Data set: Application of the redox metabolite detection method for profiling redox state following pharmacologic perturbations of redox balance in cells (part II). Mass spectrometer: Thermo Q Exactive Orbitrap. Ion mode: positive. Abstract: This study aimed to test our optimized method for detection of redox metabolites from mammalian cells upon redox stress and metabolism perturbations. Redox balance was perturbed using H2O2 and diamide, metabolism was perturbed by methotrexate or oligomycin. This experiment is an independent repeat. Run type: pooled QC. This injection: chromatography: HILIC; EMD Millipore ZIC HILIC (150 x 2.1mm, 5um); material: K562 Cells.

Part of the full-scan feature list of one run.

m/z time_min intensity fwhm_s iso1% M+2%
820.588 1.64 5.2e6 9 56 -
149.023 1.64 4.9e6 13 - -
585.107 1.64 4.8e6 9 101 -
868.643 1.64 4.7e6 9 90 -
817.609 1.64 4.6e6 9 39 19
792.588 1.64 4.2e6 19 57 -
897.664 1.64 4.1e6 9 137 -
588.694 1.64 3.7e6 9 - -
750.538 1.64 3.5e6 13 43 -
565.759 1.64 3.2e6 9 68 -
766.534 1.64 3.1e6 15 37 -
603.204 1.64 3.0e6 9 44 -
773.516 1.64 3.0e6 11 39 -
787.499 1.64 2.9e6 11 30 -
817.942 1.64 2.8e6 9 - -
602.954 1.64 2.8e6 9 68 -
839.626 1.64 2.6e6 9 94 -
724.525 1.64 2.6e6 21 60 -
610.182 1.64 2.6e6 9 58 -
775.532 1.64 2.6e6 9 - -
811.103 1.64 2.5e6 9 - -
447.346 1.64 2.3e6 11 - -
984.727 1.64 2.3e6 9 106 -
574.434 1.64 2.3e6 9 - -
617.714 1.64 2.2e6 9 51 -
716.520 1.64 2.2e6 21 29 -
748.521 1.64 2.2e6 13 60 -
89.839 1.64 2.1e6 9 - -
836.954 1.64 2.1e6 9 - -
848.621 1.64 2.1e6 11 52 -
632.224 1.64 2.1e6 9 - -
574.183 1.64 2.0e6 9 - -
588.443 1.64 1.9e6 9 116 -
631.974 1.64 1.8e6 9 91 -
646.734 1.64 1.8e6 9 - -
89.837 1.64 1.7e6 11 - -
617.463 1.64 1.7e6 9 101 -
92.954 1.64 1.6e6 9 - -
837.289 1.64 1.5e6 9 - -
764.519 1.64 1.5e6 11 41 -
818.277 1.64 1.5e6 9 126 -
675.756 1.64 1.4e6 9 - -
92.952 1.64 1.4e6 11 - -
817.274 1.64 1.4e6 11 - -
559.421 1.64 1.4e6 9 - -
790.534 1.64 1.3e6 13 - -
684.201 1.64 1.3e6 9 - -
786.598 1.68 1.2e8 21 48 -
758.567 1.68 6.6e7 17 59 -
391.283 1.68 2.3e7 11 26 -
782.566 1.68 1.9e7 17 45 -
784.582 1.68 1.8e7 19 51 -
806.568 1.68 1.7e7 15 49 -
808.583 1.68 1.3e7 21 56 -
810.597 1.68 1.2e7 17 50 -
746.567 1.68 9.3e6 21 39 -
84.509 1.68 8.7e6 21 - -
84.507 1.68 7.4e6 19 - -
780.551 1.68 6.3e6 17 46 -
812.613 1.68 5.7e6 21 50 -
768.586 1.68 4.8e6 19 46 -
794.601 1.68 4.4e6 15 50 29
744.551 1.68 4.3e6 26 47 -
794.535 1.68 4.1e6 9 43 16
756.551 1.68 4.0e6 15 44 -
716.556 1.68 3.6e6 19 40 -
87.399 1.68 3.6e6 17 - -
766.570 1.68 3.4e6 15 54 -
81.394 1.68 3.3e6 11 - -
770.602 1.68 3.1e6 19 51 -
87.398 1.68 3.1e6 13 - -
836.547 1.68 2.7e6 13 55 -
81.393 1.68 2.7e6 9 - -
866.559 1.68 2.3e6 13 50 -
84.285 1.68 2.0e6 17 - -
790.571 1.68 1.9e6 15 26 -
429.335 1.68 1.8e6 11 43 -
84.283 1.68 1.7e6 15 - -
443.314 1.68 1.6e6 9 - -
768.550 1.68 1.6e6 21 45 -
838.526 1.68 1.5e6 9 - -
754.534 1.68 1.5e6 17 47 -
778.537 1.68 1.4e6 11 - -
804.552 1.68 1.4e6 15 74 -
87.509 1.68 1.4e6 21 - -
800.613 1.68 1.4e6 21 - -
856.581 1.68 1.4e6 11 - -
225.184 1.68 1.2e6 11 - -
777.511 1.68 1.2e6 9 - -
760.582 1.72 2.9e8 21 47 12
732.552 1.72 1.1e8 19 45 19
706.536 1.72 2.9e7 19 43 10
704.521 1.72 9.3e6 15 39 -
730.536 1.72 7.7e6 15 55 -
814.629 1.72 7.3e6 26 42 -
772.581 1.72 5.6e6 17 37 -
84.620 1.72 4.1e6 19 - -
84.619 1.72 3.6e6 17 - -
776.578 1.72 2.4e6 13 56 -
742.572 1.72 1.9e6 19 39 -
